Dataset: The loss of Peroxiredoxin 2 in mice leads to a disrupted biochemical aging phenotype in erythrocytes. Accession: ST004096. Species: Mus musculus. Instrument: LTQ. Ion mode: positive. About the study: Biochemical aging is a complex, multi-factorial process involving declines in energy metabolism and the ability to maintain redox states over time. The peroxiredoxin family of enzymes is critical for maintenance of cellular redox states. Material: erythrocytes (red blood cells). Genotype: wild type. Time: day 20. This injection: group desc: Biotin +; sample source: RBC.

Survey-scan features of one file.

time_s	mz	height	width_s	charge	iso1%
191	449.7	9.4e4	3	1	29
194	442.0	1.3e5	2	1	36
196	327.1	3.9e5	2	1	19
200	394.5	1.1e5	4	-	-
201	124.1	1.0e5	22	-	-
204	151.1	1.7e6	2	1	18
205	150.2	2.3e5	2	-	-
205	173.0	1.3e5	5	-	-
212	166.1	1.3e5	2	-	-
213	239.6	1.0e5	2	-	-
213	199.0	5.1e6	2	1	18
213	182.1	2.2e6	2	1	15
213	204.1	5.0e5	3	1	18
213	361.8	1.9e5	2	1	32
214	198.0	1.8e7	2	-	-
214	181.1	8.2e6	2	-	-
214	203.1	1.5e6	3	-	-
214	377.6	8.5e5	3	1	41
214	360.7	4.4e5	2	-	-
214	136.2	2.2e5	4	-	-
214	382.9	1.6e5	2	-	-
214	445.9	1.4e5	3	-	-
214	579.0	9.6e4	2	-	-
214	180.2	1.1e6	2	-	-
214	135.1	8.6e5	4	-	-
214	376.7	3.0e5	2	-	-
214	179.2	9.8e4	2	-	-
214	202.1	1.8e5	3	-	-
215	195.9	2.4e5	14	-	-
219	173.0	1.5e5	8	-	-
224	124.1	9.4e4	40	-	-
226	316.0	9.3e4	2	1	24
227	151.1	6.7e5	6	-	-
227	172.1	1.3e5	2	-	-
228	150.1	1.6e6	3	-	-
228	167.0	2.1e5	2	-	-
228	149.1	1.2e5	6	-	-
229	378.0	1.5e5	2	1	38
229	377.0	1.3e5	2	-	-
235	361.1	1.4e5	2	1	20
236	206.1	1.3e5	2	-	-
237	318.9	3.3e5	2	-	-
237	320.0	1.9e5	2	1	32
237	324.3	1.6e5	4	-	-
237	302.1	1.2e5	2	-	-
237	301.1	1.1e5	2	-	-
238	288.2	1.6e5	2	1	19
243	394.4	1.2e5	6	-	-
251	212.0	1.7e6	2	1	24
251	217.1	1.5e5	2	-	-
251	254.0	1.4e5	2	-	-
251	195.1	3.3e5	2	-	-
254	278.2	1.2e7	2	1	21
254	591.0	1.1e5	2	1	48
269	411.4	9.3e4	14	1	19
275	226.0	9.9e5	2	-	-
275	227.0	3.2e5	2	1	18
275	225.4	3.0e5	3	-	-
275	209.1	2.0e5	2	-	-
275	231.1	1.0e5	2	-	-
275	268.0	9.6e4	2	-	-
276	390.0	1.6e5	2	-	-
276	514.1	1.6e5	2	1	27
276	389.0	1.1e5	2	-	-
276	316.2	9.8e4	3	-	-
278	330.9	7.8e5	2	-	-
278	332.0	4.4e5	2	1	33
278	314.1	2.9e5	2	-	-
278	330.1	2.3e5	2	-	-
278	268.2	2.1e5	2	-	-
278	315.1	1.7e5	2	-	-
278	336.2	1.5e5	2	-	-
278	269.2	1.2e5	2	1	31
280	615.2	3.6e5	2	1	43
281	223.0	3.6e5	2	1	20
283	810.9	9.4e4	2	1	62
284	585.3	1.5e5	2	-	-
284	586.4	1.1e5	2	1	59
284	594.1	2.0e5	2	1	53
284	603.0	1.9e5	2	1	62
285	749.3	9.5e4	3	1	40
285	612.8	1.5e5	2	-	-
285	613.7	9.8e4	2	1	40
286	620.6	2.3e5	1	-	-
286	621.6	2.2e5	2	1	46
286	629.5	2.4e5	2	1	59
286	631.3	1.8e5	2	1	36
286	533.4	1.0e5	2	-	-
286	528.3	1.0e5	2	-	-
286	638.2	2.6e5	2	-	-
286	639.2	2.0e5	2	-	-
286	640.1	1.5e5	2	-	-
286	543.0	1.3e5	2	-	-
286	634.6	1.0e5	2	-	-
286	534.8	9.4e4	2	-	-
287	646.9	2.5e5	2	-	-
287	648.1	1.9e5	2	1	28
287	542.2	1.6e5	2	-	-
287	643.5	1.4e5	2	-	-
287	652.5	1.3e5	1	-	-
287	636.7	1.1e5	2	-	-
287	633.4	9.7e4	1	-	-
287	664.7	3.3e5	2	1	58
287	655.8	3.0e5	2	1	50
287	647.3	2.5e5	2	-	-
287	549.6	1.8e5	2	-	-
287	657.5	1.5e5	2	-	-
287	550.4	1.4e5	2	-	-
287	661.1	1.2e5	2	1	68
288	674.3	2.3e5	2	1	59
288	557.7	1.5e5	2	-	-
288	666.6	1.4e5	2	1	37
288	837.2	1.4e5	2	1	60
288	561.4	1.2e5	2	-	-
288	826.1	1.2e5	2	-	-
288	664.2	1.1e5	2	-	-
288	682.2	4.1e5	2	1	51
288	571.7	4.0e5	2	-	-
288	673.5	3.1e5	2	-	-
288	572.6	2.8e5	1	1	48
288	564.3	2.5e5	2	-	-
288	671.8	1.7e5	3	-	-
288	566.0	1.7e5	2	-	-
288	678.7	1.5e5	2	-	-
288	569.0	1.2e5	2	-	-
288	679.6	1.1e5	2	-	-
288	579.7	4.3e5	2	1	48
288	691.0	4.0e5	2	1	56
288	578.9	2.6e5	2	-	-
288	693.0	2.3e5	2	1	54
288	684.2	2.0e5	2	-	-
288	687.7	1.5e5	2	-	-
288	244.2	1.3e5	2	-	-
288	871.3	1.2e5	2	-	-
288	680.8	1.2e5	2	-	-
288	685.9	1.1e5	2	-	-
288	859.4	9.7e4	2	-	-
289	699.9	4.1e5	2	1	64
289	586.5	4.0e5	2	-	-
289	587.2	3.0e5	2	-	-
289	588.0	1.9e5	2	-	-
289	705.4	1.6e5	2	-	-
289	696.4	1.5e5	2	1	46
289	256.0	1.4e5	3	1	24
289	576.3	1.4e5	2	-	-
289	860.4	1.1e5	2	-	-
289	583.5	1.1e5	3	1	61
289	695.0	1.1e5	1	-	-
289	870.2	9.6e4	1	-	-
289	698.4	9.3e4	2	-	-
289	616.3	3.0e6	2	1	42
289	594.5	3.8e5	2	-	-
289	593.6	3.6e5	2	-	-
289	708.8	3.6e5	2	1	65
289	710.6	3.4e5	2	1	33
289	718.5	3.0e5	2	-	-
289	614.3	2.2e5	2	-	-
289	717.7	2.1e5	2	-	-
289	714.0	1.6e5	3	-	-
289	605.5	1.5e5	3	-	-
289	714.5	1.4e5	3	1	71
289	589.4	1.3e5	1	-	-
289	703.8	1.2e5	2	-	-
289	892.3	1.2e5	2	1	90
289	448.1	1.1e5	2	1	23
289	608.4	4.3e5	2	-	-
289	610.1	4.2e5	2	1	41
289	601.0	4.1e5	2	-	-
289	609.2	3.4e5	2	-	-
289	727.2	3.3e5	2	1	57
289	735.1	3.1e5	2	-	-
289	726.3	3.0e5	2	-	-
289	719.5	2.9e5	2	-	-
289	736.0	2.7e5	2	-	-
289	722.9	1.4e5	2	1	52
289	599.7	1.4e5	2	-	-
289	591.9	1.3e5	2	1	58
289	603.1	1.3e5	2	-	-
290	624.1	4.7e5	3	1	33
290	623.0	4.6e5	2	-	-
290	743.9	3.0e5	2	-	-
290	744.9	2.6e5	2	1	62
290	736.9	2.4e5	2	1	43
290	731.6	2.0e5	2	-	-
290	612.9	1.9e5	2	-	-
290	620.3	1.7e5	2	-	-
290	749.2	1.6e5	2	1	42
290	628.2	1.4e5	3	1	56
290	730.2	1.3e5	2	-	-
290	724.7	9.9e4	2	-	-
290	638.4	4.2e5	2	-	-
290	631.1	4.2e5	2	1	44
290	639.3	3.1e5	2	1	36
290	752.7	2.6e5	2	1	54
290	630.2	2.6e5	1	-	-
290	632.0	2.5e5	2	-	-
290	761.5	2.4e5	2	-	-
290	634.8	2.4e5	2	-	-
290	753.9	2.3e5	2	-	-
290	762.6	2.0e5	2	-	-
